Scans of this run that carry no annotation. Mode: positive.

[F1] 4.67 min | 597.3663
strong (>30%): 305.175 181.085 180.082
medium (5-30%): 597.365 306.178
weak (<5%): 307.181 182.088 162.069 138.067 126.066 121.062 120.054

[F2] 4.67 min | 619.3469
strong (>30%): 619.348 315.157 202.066 180.082
medium (5-30%): 349.135 331.124 327.158 316.160 305.175 206.031 203.070 181.086 148.050
weak (<5%): 510.226 456.212 367.147 328.161 306.178

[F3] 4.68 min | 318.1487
strong (>30%): 206.032 180.082
medium (5-30%): 224.043 181.085
weak (<5%): 305.176 242.051 222.024 207.035 204.016 188.019 162.038 160.022 138.066 134.003 126.066 121.060 120.054 83.056

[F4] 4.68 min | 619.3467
strong (>30%): 619.348 315.157 202.066 180.082
medium (5-30%): 349.134 331.122 327.158 316.160 305.175 148.050
weak (<5%): 597.364 510.225 367.147 328.161 306.178 206.031 203.070 181.085

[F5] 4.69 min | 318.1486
strong (>30%): 206.031 180.082
medium (5-30%): 224.043 181.085
weak (<5%): 318.147 242.056 207.035 204.015 188.019 180.051 162.038 138.067 134.003 126.065 121.061 120.056 80.018

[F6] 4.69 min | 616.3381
strong (>30%): 315.157 202.066 180.082
medium (5-30%): 510.224 367.145 349.135 331.122 327.158 316.160 305.175 206.031 181.086 148.050
weak (<5%): 456.213 350.136 332.128 306.180 203.068

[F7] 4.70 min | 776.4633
strong (>30%): 485.280 484.277 180.082
medium (5-30%): 776.464 360.192 359.188 305.176 303.159 181.086
weak (<5%): 486.283 472.276 306.177

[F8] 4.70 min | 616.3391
strong (>30%): 315.157 202.066 180.082
medium (5-30%): 510.223 349.135 331.123 327.158 316.160 305.175 206.031 203.069 181.085 148.051
weak (<5%): 597.369 456.211 367.142 332.123 328.163

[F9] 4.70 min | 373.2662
strong (>30%): 373.266 355.255
medium (5-30%): 357.266 356.256 213.147 173.111 159.095 133.078
weak (<5%): 275.189 261.171 247.158 239.159 211.131 185.111 161.117 135.093 121.075 117.047

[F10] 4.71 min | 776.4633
strong (>30%): 484.277 180.082
medium (5-30%): 776.462 485.280 360.190 359.187 305.174 303.159 181.085
weak (<5%): 486.283 472.276 306.178

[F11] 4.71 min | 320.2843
strong (>30%): 320.285
medium (5-30%): 206.032 180.082
weak (<5%): 318.245 306.174 225.050 224.041 208.037 207.034 181.085 137.034 110.070 97.075 83.054 81.022 80.017

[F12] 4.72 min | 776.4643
strong (>30%): 485.281 484.277 180.082
medium (5-30%): 776.465 486.283 360.190 359.187 305.175 303.158 181.085
weak (<5%): 472.281 306.179 299.163

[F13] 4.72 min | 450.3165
strong (>30%): 414.295
medium (5-30%): 450.317 433.314 432.311 415.297 413.301 339.259 321.249 252.143 215.161 211.130 180.084 145.077 133.079 121.073 109.073
weak (<5%): 229.175 201.145

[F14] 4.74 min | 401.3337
strong (>30%): 401.337
medium (5-30%): 384.331 383.321 381.245 273.213 271.232 215.162 203.161 201.144 189.143 180.082 168.081 163.129 159.092 149.109 147.091 127.047 83.054

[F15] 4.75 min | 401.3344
strong (>30%): 401.336
medium (5-30%): 399.328 399.239 384.325 383.330 273.212 257.209 241.182 227.162 180.081 161.109 149.108 148.091 145.078 133.075 131.060 127.090 123.057

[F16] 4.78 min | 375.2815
strong (>30%): 357.270
medium (5-30%): 375.282 358.273 356.284 339.258 175.129 161.110 147.093 135.093 133.077 121.075
weak (<5%): 321.245 275.187 235.153 215.161 195.120 149.110 107.055

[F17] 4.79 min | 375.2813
strong (>30%): 357.271
medium (5-30%): 375.280 358.274 339.258 321.247 201.144 195.117 175.128 161.111 147.094 135.093 121.075 119.059 95.057
weak (<5%): 263.188 261.169 247.154 109.073

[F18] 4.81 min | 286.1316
strong (>30%): 286.132 201.036
medium (5-30%): 202.041 171.024 143.026 135.019 115.028
weak (<5%): 254.136 244.135 173.039 159.022 151.076 116.031 112.049 86.066

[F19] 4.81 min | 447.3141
strong (>30%): 447.316
medium (5-30%): 445.298 431.302 413.299 135.090
weak (<5%): 425.147 414.300 405.196 321.196 253.177 201.147 163.124 147.094 145.080 143.063 133.079 131.062 123.093

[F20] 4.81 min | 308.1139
strong (>30%): 308.115
medium (5-30%): 301.185 295.147 290.174 283.062 266.162 265.012 259.149 253.931 238.116 228.029 223.180 219.085 213.024 204.063 184.098 108.981 95.058

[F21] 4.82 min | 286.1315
strong (>30%): 286.132 201.036
medium (5-30%): 202.038 171.025 135.019 115.027
weak (<5%): 173.036 172.027 159.022 143.025 136.021 112.049 86.065

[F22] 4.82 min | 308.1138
strong (>30%): 308.113
medium (5-30%): 291.238 289.170 288.940 229.084 220.193 216.074 207.989 207.121 198.001 194.207 187.020 167.084 167.051 138.001 109.074 97.034 84.050

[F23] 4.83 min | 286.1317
strong (>30%): 286.132 201.036
medium (5-30%): 202.041 171.021 143.025 135.021 115.027 112.050
weak (<5%): 263.135 256.137 254.135 227.202 173.042 150.080 137.984 136.029 131.026 93.041

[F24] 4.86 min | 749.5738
strong (>30%): 357.270
medium (5-30%): 375.281 358.274 339.259
weak (<5%): 376.288 359.277 261.170 243.195 229.178 215.162 201.145 195.119 175.127 161.111 135.093

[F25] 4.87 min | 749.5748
strong (>30%): 357.270
medium (5-30%): 376.286 375.281 358.273 339.256 261.170
weak (<5%): 359.276 321.248 263.185 243.196 229.179 215.161 201.146 195.120 175.127 161.112 147.094 135.093

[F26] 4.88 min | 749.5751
strong (>30%): 357.270
medium (5-30%): 375.281 358.274
weak (<5%): 617.325 376.283 359.271 340.260 339.262 261.171 247.152 243.194 215.163 201.147 195.120 175.127 161.111 147.094 135.092

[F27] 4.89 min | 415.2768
strong (>30%): 415.275 357.270
medium (5-30%): 375.284 358.274 339.258 175.129 147.093 135.094 121.075
weak (<5%): 247.154 215.164 201.144 195.118 159.094 149.111 148.097 119.060 109.074

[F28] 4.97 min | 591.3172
strong (>30%): 591.318 347.152 257.151 180.081
medium (5-30%): 589.369 470.268 423.249 422.238 348.154 258.153 243.135 214.097 181.085 168.045 134.072
weak (<5%): 589.320 259.157 255.142

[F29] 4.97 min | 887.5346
strong (>30%): 596.352 595.351 470.262 430.265 345.170 305.175 180.084
medium (5-30%): 887.537 597.364 593.333 471.261 432.271 431.267 428.247 346.176 344.163 303.162 287.161

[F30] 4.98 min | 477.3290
strong (>30%): 477.329 141.042
medium (5-30%): 475.303
weak (<5%): 474.377 467.262 459.298 443.296 441.334 418.317 417.305 347.166 315.252 199.129 159.094 149.074 135.092 123.032 83.055

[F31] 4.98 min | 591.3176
strong (>30%): 591.318 347.152 257.151 180.080
medium (5-30%): 589.354 470.261 422.239 422.203 349.202 345.172 293.173 258.156 244.133 229.152 181.092 166.072 135.077 134.073

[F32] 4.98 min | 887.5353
strong (>30%): 596.351 595.346 470.261 430.264 345.171 305.175 303.160 180.082
medium (5-30%): 887.543 594.350 471.265 432.283 431.270 346.174 344.167 306.192 289.139 181.082

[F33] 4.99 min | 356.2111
strong (>30%): 356.210
medium (5-30%): 276.196 261.166 236.223 215.162 195.134 181.107 175.126 167.083 147.091 139.988
weak (<5%): 324.132 319.066 281.116 275.117 227.165 199.007 161.112

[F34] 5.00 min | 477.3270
strong (>30%): 477.329 141.042
medium (5-30%): 475.289 417.306
weak (<5%): 475.217 474.315 474.289 425.287 418.313 309.176 215.126 187.129 180.090 171.094 142.047 135.094 123.025 119.060

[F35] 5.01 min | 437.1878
strong (>30%): 437.188 435.269
medium (5-30%): 417.306
weak (<5%): 435.354 418.312 416.307 365.323 357.225 303.110 273.173 255.159 204.962 165.036 161.074 151.058 147.057 145.114 109.073

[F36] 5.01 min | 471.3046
strong (>30%): 471.305
weak (<5%): 469.242 456.308 455.359 435.302 433.283 397.301 357.124 299.148 205.110 185.112 180.079 165.067 161.109 131.059 119.057 111.053 107.057

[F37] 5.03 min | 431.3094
strong (>30%): 431.314 415.205 413.303 395.289 135.056 119.059
medium (5-30%): 416.222 414.298 397.295 396.290 378.279 377.271 287.190 269.173 253.177 171.097 157.079 145.079

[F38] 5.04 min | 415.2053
strong (>30%): 119.060
medium (5-30%): 415.201 135.056 120.064
weak (<5%): 413.326 413.263 399.320 395.292 381.309 149.074 133.041 129.033 91.024 83.017

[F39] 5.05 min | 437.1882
strong (>30%): 437.189
medium (5-30%): 435.264
weak (<5%): 435.317 434.259 417.312 417.244 402.299 401.333 391.174 381.301 375.234 283.130 273.201 209.057 187.125 161.106 149.076 148.052

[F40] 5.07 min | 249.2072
strong (>30%): 249.206 109.073 95.055
medium (5-30%): 239.157 223.173 221.065 191.165 187.128 153.106 150.111 149.112 147.089 125.063 121.075 107.057 91.022 83.055 81.040

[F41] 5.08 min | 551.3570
strong (>30%): 305.174 259.167 180.082
medium (5-30%): 551.357 549.353 306.179 303.157 260.170 181.084 136.087
weak (<5%): 424.257 300.170 138.068 137.090 126.067 121.062

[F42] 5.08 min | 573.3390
strong (>30%): 573.341 315.158 202.065
medium (5-30%): 571.325 571.295 534.282 517.312 514.253 417.298 328.158 327.159 289.092 281.153 203.072 180.083 148.049 146.034 137.076

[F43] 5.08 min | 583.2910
strong (>30%): 583.292
medium (5-30%): 581.365 581.333 430.210 418.202 355.251 343.158 311.127 285.106 283.176 265.122 253.116 252.107 251.099 225.077 180.085 178.053 166.065

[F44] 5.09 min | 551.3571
strong (>30%): 305.175 259.167 180.082
medium (5-30%): 551.363 306.177 303.158 260.172 181.086 136.088
weak (<5%): 549.343 138.069 126.068 121.063

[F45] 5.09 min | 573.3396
strong (>30%): 573.340 202.066
medium (5-30%): 571.380 571.337 447.205 327.155 316.154 315.158 180.085 148.052
weak (<5%): 502.196 475.133 450.434 322.261 313.140 234.038 186.087 146.034

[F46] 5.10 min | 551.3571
strong (>30%): 305.174 259.167 180.082 136.088
medium (5-30%): 551.358 306.177 303.160 260.173 181.084
weak (<5%): 549.346 549.293 549.277 507.298 300.169 138.067 137.091 126.067 120.054

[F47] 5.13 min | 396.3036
strong (>30%): 396.302 236.222
medium (5-30%): 394.293 378.298 237.221 219.197 95.056
weak (<5%): 385.748 336.290 262.062 193.095 163.129 135.092 124.065 121.077 99.050 93.040 81.040

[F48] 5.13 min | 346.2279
strong (>30%): 346.229 123.018
medium (5-30%): 277.697 208.057 204.087 194.037 193.031 163.057 149.037 137.039 81.037
weak (<5%): 310.108 240.043 213.178 190.146 163.130 163.090 124.046

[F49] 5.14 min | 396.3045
strong (>30%): 396.304 236.222
medium (5-30%): 394.290 237.229 121.073
weak (<5%): 391.294 378.298 373.171 345.236 305.178 303.175 285.170 219.196 166.068 149.106 137.105 95.054 81.039

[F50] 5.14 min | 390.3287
strong (>30%): 390.329
medium (5-30%): 388.318 371.265 370.312 355.293 342.302 298.262 293.248 263.221 191.091 180.078 149.108 121.072 119.063 109.074
weak (<5%): 173.113 147.095 84.995

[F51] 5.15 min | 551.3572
strong (>30%): 305.175 259.167 180.082 136.088
medium (5-30%): 551.358 426.269 306.178 301.179 260.169 181.085 137.091 124.050
weak (<5%): 549.347 427.268 303.158 300.170 121.063 120.054

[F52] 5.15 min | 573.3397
strong (>30%): 573.341 315.157 202.065
medium (5-30%): 328.163 327.157 316.160 313.141 281.151 148.051 146.036
weak (<5%): 571.331 448.250 323.162 269.151 259.167 203.070 180.080 149.056

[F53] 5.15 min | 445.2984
strong (>30%): 445.302
medium (5-30%): 443.229
weak (<5%): 431.222 411.277 408.297 407.320 386.256 353.241 347.225 334.255 303.157 295.143 231.189 223.155 194.102 151.056 132.057 120.061

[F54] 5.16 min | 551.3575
strong (>30%): 305.174 259.166 180.082 136.088
medium (5-30%): 551.358 426.270 306.178 301.178 260.170 181.085
weak (<5%): 427.271 303.159 137.091 124.049

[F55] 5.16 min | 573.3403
strong (>30%): 573.340 315.157 202.066
medium (5-30%): 571.325 327.157 316.160 281.150 148.051 146.034
weak (<5%): 448.255 328.159 325.144 323.164 313.142 283.164 203.070 180.083 136.089

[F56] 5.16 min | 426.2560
strong (>30%): 426.259 285.231
medium (5-30%): 408.243 406.318 365.206 286.234 180.081 177.149 133.077
weak (<5%): 407.313 287.236 229.196 193.142 179.087 161.108 159.095 147.090 123.090

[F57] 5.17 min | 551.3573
strong (>30%): 305.175 259.167 180.082 136.088
medium (5-30%): 551.357 426.269 306.176 301.180 260.170 181.085
weak (<5%): 427.274 137.092 134.073 124.050 121.063 120.055

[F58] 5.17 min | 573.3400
strong (>30%): 573.339 315.156 202.066
medium (5-30%): 327.155 316.162 281.150 203.069 148.050 146.035
weak (<5%): 571.323 535.283 448.245 339.130 328.162 325.136 323.163 282.144 269.155

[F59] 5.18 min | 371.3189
strong (>30%): 268.250
medium (5-30%): 371.319 269.253

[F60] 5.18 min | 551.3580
strong (>30%): 259.167 180.082 136.088
medium (5-30%): 551.359 426.270 306.178 305.175 301.178 260.171 181.086 137.091
weak (<5%): 427.271 134.073 126.067 124.050 122.070 121.063 120.053

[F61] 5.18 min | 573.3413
strong (>30%): 573.339 315.158 202.065
medium (5-30%): 571.359 328.160 327.157 316.156 281.147 203.066 180.084 168.027 148.051
weak (<5%): 558.259 480.270 448.250 323.168 317.166 146.035

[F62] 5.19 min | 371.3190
strong (>30%): 268.250
medium (5-30%): 371.319 269.254

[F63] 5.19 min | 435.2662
strong (>30%): 435.267
medium (5-30%): 433.252 415.307
weak (<5%): 401.334 399.319 383.323 375.251 350.246 335.176 263.186 255.195 203.164 175.130 161.112 159.096 119.060 109.074 93.042

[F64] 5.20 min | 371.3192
strong (>30%): 268.250
medium (5-30%): 371.320 269.253
weak (<5%): 212.221 211.189

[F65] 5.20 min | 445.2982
strong (>30%): 445.298
medium (5-30%): 443.272 357.273
weak (<5%): 443.306 443.225 431.270 427.293 412.440 411.274 369.398 344.149 254.098 235.092 175.090 157.079 133.078 119.059 101.030

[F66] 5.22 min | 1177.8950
strong (>30%): 785.598 358.273 357.270
medium (5-30%): 787.605 786.601 376.285 375.282 359.276 339.258 215.162
weak (<5%): 340.262 321.247 275.187 261.170 247.154 243.195 221.137 195.119

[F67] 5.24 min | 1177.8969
strong (>30%): 786.602 785.598 358.273 357.270
medium (5-30%): 787.605 376.285 375.282 359.277 339.259 321.247 247.154 243.195 221.137 215.162 195.119
weak (<5%): 767.586 340.262 275.187

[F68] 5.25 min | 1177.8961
strong (>30%): 786.602 785.598 358.273 357.270
medium (5-30%): 787.605 376.285 375.282 359.276 339.259 215.162
weak (<5%): 767.587 340.262 321.246 275.187 247.154 243.196 221.136 195.119

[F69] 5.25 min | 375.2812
strong (>30%): 357.271
medium (5-30%): 358.274 339.259 321.247 243.196 215.163 195.119 175.128 161.111 149.110 147.094 135.093 133.077 121.075 119.059
weak (<5%): 229.179 201.146 163.126

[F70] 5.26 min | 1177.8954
strong (>30%): 786.601 785.597 358.273 357.270
medium (5-30%): 787.604 375.282 339.258
weak (<5%): 767.586 376.285 359.276 340.262 321.247 247.154 243.195 221.137 215.162 195.119

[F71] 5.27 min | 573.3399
strong (>30%): 573.340
medium (5-30%): 327.159 315.157 202.066 148.050
weak (<5%): 571.356 448.250 415.277 328.161 323.160 316.161 283.162 281.152 269.152 259.175 203.069 146.035 136.087

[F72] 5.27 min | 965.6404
strong (>30%): 574.343 573.340
medium (5-30%): 575.353 327.157 315.157 202.066
weak (<5%): 576.360 328.160 316.161 281.149 203.069 148.050 146.035

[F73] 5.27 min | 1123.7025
strong (>30%): 574.343 573.340
medium (5-30%): 575.351 327.158 315.156 202.066
weak (<5%): 576.371 328.158 316.160 281.152 203.068

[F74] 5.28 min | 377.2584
strong (>30%): 377.258 357.270
medium (5-30%): 358.273 339.259 215.164 147.094 135.093
weak (<5%): 359.277 340.264 322.250 321.247 275.184 243.197 195.119 175.126 161.111 149.109 81.038

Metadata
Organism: Homo sapiens
Mass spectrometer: maXis
Material: feces on swab
Treatment: storage in 95% ethanol
Project: 20200205 FecalKit LCMS Evaluation
